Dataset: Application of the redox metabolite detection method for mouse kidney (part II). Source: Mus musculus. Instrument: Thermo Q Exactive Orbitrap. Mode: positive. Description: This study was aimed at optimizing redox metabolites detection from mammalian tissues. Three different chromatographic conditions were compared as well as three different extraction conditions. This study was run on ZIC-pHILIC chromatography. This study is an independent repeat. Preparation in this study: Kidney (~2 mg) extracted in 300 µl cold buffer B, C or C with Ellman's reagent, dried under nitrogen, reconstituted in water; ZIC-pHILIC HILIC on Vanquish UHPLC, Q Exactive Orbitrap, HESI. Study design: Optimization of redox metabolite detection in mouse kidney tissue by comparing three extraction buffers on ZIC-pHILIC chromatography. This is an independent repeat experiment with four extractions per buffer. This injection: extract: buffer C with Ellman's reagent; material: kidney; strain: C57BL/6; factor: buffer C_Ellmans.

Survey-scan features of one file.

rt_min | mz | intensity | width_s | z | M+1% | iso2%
9.86 | 185.070 | 2.6e6 | 16 | - | - | -
9.86 | 965.100 | 2.6e6 | 15 | - | - | -
9.86 | 88.039 | 2.4e6 | 15 | - | - | -
9.88 | 116.034 | 2.5e6 | 15 | - | - | -
9.88 | 412.113 | 1.5e6 | 15 | 1 | 15 | -
9.91 | 134.045 | 2.7e7 | 15 | 1 | 5 | -
9.91 | 262.050 | 1.4e7 | 22 | 1 | 3 | -
9.91 | 162.076 | 2.9e6 | 17 | - | - | -
9.91 | 184.080 | 2.5e6 | 15 | - | - | -
9.91 | 206.055 | 2.4e6 | 16 | - | - | -
9.91 | 184.084 | 1.8e6 | 16 | - | - | -
9.93 | 448.048 | 4.8e6 | 14 | 1 | 18 | 9
9.93 | 98.984 | 2.9e6 | 16 | - | - | -
9.93 | 389.239 | 1.7e6 | 13 | 1 | 16 | -
9.93 | 259.140 | 1.6e6 | 17 | - | - | -
9.93 | 298.096 | 1.6e6 | 18 | - | - | -
9.96 | 173.021 | 2.0e7 | 11 | 1 | 3 | 2
9.96 | 176.103 | 8.0e6 | 16 | 1 | 6 | -
9.96 | 306.058 | 3.1e6 | 11 | 1 | 10 | -
9.96 | 159.076 | 3.1e6 | 16 | 1 | 8 | -
9.98 | 333.140 | 2.7e6 | 12 | 1 | 12 | -
9.98 | 195.003 | 1.4e6 | 14 | - | - | -
10.01 | 428.037 | 2.6e7 | 14 | 1 | 10 | 2
10.04 | 74.096 | 8.3e6 | 115 | - | - | -
10.08 | 335.063 | 3.3e6 | 12 | 1 | 10 | -
10.08 | 178.071 | 2.3e6 | 14 | 1 | 5 | -
10.11 | 325.043 | 1.2e7 | 13 | 1 | 9 | 3
10.11 | 300.084 | 2.3e6 | 15 | 1 | 10 | -
10.11 | 245.113 | 2.0e6 | 15 | 1 | 11 | -
10.11 | 337.079 | 1.9e6 | 15 | 1 | 11 | -
10.11 | 212.043 | 1.5e6 | 11 | - | - | -
10.11 | 249.063 | 1.4e6 | 16 | - | - | -
10.15 | 276.119 | 6.4e7 | 15 | 1 | 11 | 1
10.15 | 608.089 | 8.0e6 | 17 | 1 | 22 | 5
10.15 | 204.086 | 2.8e6 | 17 | - | - | -
10.19 | 205.082 | 2.8e7 | 15 | 1 | 8 | 1
10.19 | 489.115 | 2.1e7 | 13 | 1 | 15 | 3
10.19 | 245.060 | 2.4e6 | 13 | - | - | -
10.19 | 270.100 | 2.0e6 | 15 | - | - | -
10.22 | 166.071 | 3.3e6 | 19 | 1 | 6 | -
10.22 | 176.066 | 2.6e6 | 13 | 1 | 5 | -
10.22 | 272.160 | 2.5e6 | 17 | 1 | 16 | -
10.22 | 118.086 | 1.6e6 | 9 | - | - | -
10.26 | 353.112 | 3.8e6 | 13 | 1 | 11 | -
10.26 | 319.124 | 2.7e6 | 13 | 1 | 12 | -
10.26 | 273.119 | 1.9e6 | 15 | 1 | 8 | -
10.29 | 462.129 | 1.5e7 | 19 | 1 | 17 | 4
10.29 | 255.064 | 2.0e6 | 15 | 1 | 8 | 6
10.33 | 137.046 | 3.3e6 | 9 | - | - | -
10.33 | 261.144 | 3.0e6 | 13 | 1 | 10 | -
10.33 | 175.082 | 1.8e6 | 17 | - | - | -
10.33 | 244.092 | 1.7e6 | 15 | 1 | 9 | -
10.33 | 262.103 | 1.5e6 | 26 | 1 | 10 | -
10.36 | 371.036 | 1.9e6 | 13 | 1 | 9 | -
10.36 | 233.149 | 1.6e6 | 15 | 1 | 12 | -
10.36 | 300.191 | 1.5e6 | 15 | 1 | 14 | -
10.40 | 349.054 | 1.9e7 | 15 | 1 | 11 | 2
10.44 | 235.092 | 2.8e6 | 15 | 1 | 8 | -
10.44 | 431.166 | 1.9e6 | 11 | 1 | 24 | -
10.44 | 277.139 | 1.8e6 | 13 | 1 | 11 | -
10.47 | 490.074 | 3.0e6 | 11 | 1 | 16 | -
10.51 | 284.079 | 1.7e6 | 17 | 1 | 23 | 6
10.55 | 142.026 | 2.8e7 | 15 | 1 | 2 | 1
10.55 | 283.045 | 9.2e6 | 13 | 1 | 5 | 1
10.55 | 424.064 | 2.1e6 | 13 | 1 | 7 | -
10.55 | 164.008 | 1.9e6 | 22 | - | - | -
10.55 | 305.027 | 1.6e6 | 15 | - | - | -
10.58 | 262.139 | 1.1e7 | 17 | 1 | 11 | 1
10.58 | 324.059 | 2.3e6 | 32 | - | - | -
10.58 | 273.119 | 1.8e6 | 15 | 1 | 11 | -
10.69 | 338.076 | 1.4e7 | 15 | 1 | 8 | 2
10.69 | 335.135 | 2.0e6 | 17 | 1 | 18 | -
10.76 | 631.150 | 1.6e6 | 13 | 1 | 24 | 8
10.80 | 290.134 | 1.9e7 | 13 | 1 | 12 | 2
10.80 | 276.155 | 3.2e6 | 15 | 1 | 13 | -
10.80 | 268.102 | 2.4e6 | 17 | 1 | 10 | -
10.80 | 249.144 | 2.1e6 | 15 | 1 | 10 | -
10.80 | 223.074 | 1.6e6 | 13 | 1 | 8 | -
10.83 | 104.107 | 1.6e7 | 6 | - | - | -
10.83 | 219.134 | 9.5e6 | 13 | 1 | 10 | -
10.83 | 247.140 | 4.6e6 | 15 | 1 | 10 | -
10.83 | 260.160 | 1.6e6 | 15 | 1 | 11 | -
10.83 | 274.176 | 1.4e6 | 13 | 1 | 15 | -
10.87 | 258.110 | 5.6e7 | 17 | 1 | 9 | 1
10.87 | 148.060 | 1.0e7 | 19 | 1 | 5 | -
10.87 | 348.070 | 6.4e6 | 21 | 1 | 11 | -
10.87 | 198.097 | 5.5e6 | 19 | 1 | 7 | -
10.87 | 132.077 | 5.4e6 | 19 | 1 | 4 | -
10.87 | 162.112 | 3.9e6 | 13 | 1 | 7 | -
10.87 | 130.050 | 3.8e6 | 19 | 1 | 6 | -
10.87 | 147.076 | 3.6e6 | 19 | 1 | 5 | -
10.87 | 118.086 | 2.6e6 | 13 | - | - | -
10.87 | 257.089 | 2.6e6 | 17 | 1 | 19 | -
10.87 | 310.113 | 2.4e6 | 13 | 1 | 13 | -
10.87 | 162.076 | 2.4e6 | 19 | - | - | -
10.87 | 319.197 | 2.3e6 | 13 | 1 | 15 | -
10.87 | 309.129 | 1.7e6 | 13 | - | - | -
10.87 | 342.139 | 1.5e6 | 15 | 1 | 16 | -
10.87 | 561.193 | 1.4e6 | 15 | 1 | 30 | -
10.87 | 300.074 | 1.4e6 | 15 | - | - | -
10.90 | 203.052 | 1.7e7 | 15 | 1 | 7 | 1
10.90 | 383.116 | 1.1e7 | 15 | 1 | 14 | 3
10.90 | 389.132 | 9.5e6 | 15 | 1 | 12 | 2
10.90 | 285.121 | 6.5e6 | 15 | 1 | 10 | -
10.90 | 231.011 | 5.9e6 | 15 | 1 | 7 | -
10.90 | 447.068 | 5.2e6 | 15 | 1 | 11 | 3
10.90 | 305.145 | 4.9e6 | 15 | 1 | 12 | -
10.94 | 104.107 | 9.2e7 | 6 | - | - | -
10.94 | 289.186 | 3.6e6 | 15 | 1 | 12 | -
10.98 | 291.155 | 4.8e6 | 15 | 1 | 13 | -
10.98 | 275.160 | 2.9e6 | 15 | 1 | 13 | -
10.98 | 276.119 | 2.6e6 | 24 | 1 | 12 | -
10.98 | 508.003 | 2.3e6 | 17 | 1 | 13 | -
10.98 | 258.144 | 1.5e6 | 19 | 1 | 10 | -
11.01 | 405.009 | 5.2e6 | 15 | 1 | 10 | 3
11.01 | 319.161 | 4.5e6 | 17 | 1 | 13 | 4
11.01 | 584.089 | 3.1e6 | 15 | 1 | 19 | 5
11.01 | 422.036 | 1.6e6 | 15 | 1 | 11 | 27
11.05 | 253.118 | 3.1e6 | 15 | 1 | 12 | -
11.16 | 358.113 | 2.8e7 | 15 | 1 | 15 | 2
11.16 | 364.065 | 2.6e7 | 15 | 1 | 10 | 2
11.16 | 380.095 | 4.1e6 | 15 | 1 | 19 | 4
11.16 | 405.161 | 2.7e6 | 15 | 1 | 17 | -
11.16 | 386.047 | 2.1e6 | 15 | 1 | 11 | -
11.16 | 152.056 | 1.4e6 | 15 | - | - | -
11.19 | 291.129 | 4.8e6 | 13 | 1 | 11 | -
11.19 | 334.124 | 2.2e6 | 15 | 1 | 15 | -
11.19 | 745.086 | 1.9e6 | 15 | 1 | 27 | -
11.19 | 277.150 | 1.6e6 | 15 | 1 | 13 | -
11.19 | 396.069 | 1.4e6 | 15 | 1 | 13 | -
11.23 | 372.545 | 2.4e6 | 15 | 2 | 23 | -
11.25 | 744.082 | 8.3e6 | 13 | - | - | -
11.26 | 104.110 | 2.1e6 | 22 | - | - | -
11.30 | 105.110 | 2.0e7 | 28 | 1 | 2 | -
11.30 | 123.055 | 3.3e6 | 17 | 1 | 7 | -
11.30 | 427.095 | 2.9e6 | 13 | 1 | 14 | 8
11.30 | 205.155 | 2.0e6 | 22 | 1 | 11 | -
11.30 | 309.165 | 1.7e6 | 41 | - | - | -
11.30 | 187.000 | 1.5e6 | 15 | - | - | -
11.34 | 277.103 | 6.6e7 | 13 | 1 | 11 | 1
11.34 | 205.118 | 3.8e6 | 15 | 1 | 11 | -
11.37 | 104.107 | 3.2e8 | 15 | - | - | -
11.41 | 243.074 | 3.1e7 | 19 | 1 | 6 | 1
11.41 | 485.141 | 3.6e6 | 15 | 1 | 12 | -
11.48 | 265.056 | 3.2e6 | 24 | 1 | 6 | -
11.48 | 233.124 | 1.4e6 | 13 | - | - | -
11.48 | 634.112 | 1.4e6 | 13 | 1 | 23 | 11
11.52 | 311.102 | 6.9e6 | 13 | 1 | 11 | 4
11.52 | 292.113 | 1.7e6 | 13 | 1 | 10 | -
11.59 | 132.077 | 1.9e6 | 9 | - | - | -
11.59 | 262.139 | 1.6e6 | 17 | 1 | 12 | -
11.66 | 323.145 | 1.7e6 | 17 | 1 | 13 | -
11.70 | 175.144 | 3.6e6 | 17 | 1 | 8 | 2
11.84 | 242.642 | 3.8e6 | 13 | 2 | 21 | -
11.99 | 444.032 | 1.4e6 | 20 | 1 | 13 | -
12.06 | 203.150 | 8.5e6 | 22 | 1 | 8 | -
12.06 | 215.016 | 1.6e6 | 17 | 1 | 7 | -
12.13 | 162.076 | 1.9e6 | 15 | 1 | 5 | -
12.13 | 118.086 | 1.8e6 | 11 | - | - | -
12.20 | 309.165 | 2.4e6 | 26 | 1 | 13 | -
12.24 | 464.081 | 2.1e6 | 13 | 1 | 16 | 3
12.24 | 243.965 | 1.8e6 | 24 | 1 | 7 | 4
12.53 | 298.187 | 2.9e6 | 17 | 1 | 14 | -
12.71 | 732.377 | 1.4e6 | 33 | - | - | -
12.75 | 732.461 | 1.4e6 | 28 | - | - | -
12.78 | 189.160 | 2.4e7 | 20 | 1 | 10 | -
12.78 | 405.009 | 4.5e6 | 17 | 1 | 10 | 2
12.78 | 598.068 | 4.0e6 | 17 | 1 | 18 | 5
12.78 | 603.024 | 1.9e6 | 17 | 1 | 16 | 5
12.78 | 798.865 | 1.5e6 | 28 | - | - | -
12.86 | 118.086 | 4.9e6 | 9 | - | - | -
12.86 | 258.110 | 4.7e6 | 9 | 1 | 8 | -
12.86 | 798.957 | 2.0e6 | 28 | - | - | -
12.86 | 162.076 | 1.9e6 | 9 | - | - | -
12.86 | 162.112 | 1.6e6 | 9 | - | - | -
12.86 | 799.048 | 1.5e6 | 28 | - | - | -
12.89 | 116.071 | 2.3e6 | 22 | 1 | 5 | -
12.89 | 133.097 | 2.1e6 | 22 | 1 | 5 | -
13.00 | 191.139 | 2.1e6 | 20 | 1 | 9 | -
13.07 | 347.229 | 2.0e6 | 20 | 1 | 16 | -
13.44 | 161.128 | 4.8e6 | 24 | 1 | 7 | -
13.66 | 325.160 | 1.7e6 | 22 | 1 | 12 | -
13.66 | 118.086 | 1.5e6 | 9 | - | - | -
14.07 | 147.113 | 1.8e7 | 10 | 1 | 7 | 1
14.12 | 130.086 | 5.9e6 | 22 | 1 | 6 | -
14.27 | 246.181 | 1.0e7 | 22 | 1 | 13 | 1
14.35 | 175.119 | 3.7e6 | 6 | - | - | -
14.49 | 137.071 | 3.0e6 | 37 | - | - | -
14.72 | 175.119 | 5.4e7 | 18 | 1 | 6 | -
14.82 | 185.127 | 3.1e6 | 28 | - | - | -
14.87 | 74.096 | 4.2e6 | 12 | - | - | -
15.47 | 74.096 | 3.4e6 | 15 | - | - | -
15.64 | 74.096 | 3.5e6 | 42 | - | - | -
18.49 | 74.096 | 2.2e6 | 7 | - | - | -
18.84 | 128.953 | 1.4e6 | 49 | - | - | -
19.69 | 340.882 | 3.4e6 | 42 | 1 | 4 | 2
19.69 | 380.874 | 2.2e6 | 43 | 1 | 5 | 3
19.69 | 446.846 | 2.0e6 | 43 | - | - | -
19.71 | 296.918 | 1.4e6 | 33 | 1 | 4 | -
19.76 | 128.953 | 3.9e7 | 31 | 1 | 1 | 1
19.76 | 234.917 | 1.0e7 | 33 | - | - | -
19.76 | 168.946 | 6.6e6 | 33 | - | - | -
19.76 | 274.910 | 6.4e6 | 37 | - | - | -
19.79 | 318.900 | 2.1e6 | 37 | - | - | -
19.89 | 144.927 | 1.7e6 | 7 | - | - | -
20.04 | 250.891 | 1.6e6 | 13 | - | - | -
20.06 | 144.927 | 5.4e6 | 15 | 1 | 1 | 7
20.06 | 160.901 | 1.9e6 | 6 | - | - | -
20.16 | 176.875 | 3.7e6 | 6 | - | - | -
20.21 | 160.901 | 5.8e6 | 21 | 1 | 2 | 1
20.41 | 178.873 | 3.3e6 | 13 | - | - | -
20.51 | 176.875 | 1.8e7 | 18 | 1 | 1 | 1
20.51 | 94.930 | 5.8e6 | 33 | - | - | -
20.53 | 314.787 | 2.1e6 | 36 | 1 | 3 | -
20.53 | 232.841 | 1.5e6 | 33 | - | - | -
20.61 | 178.873 | 3.9e6 | 22 | 1 | 1 | -
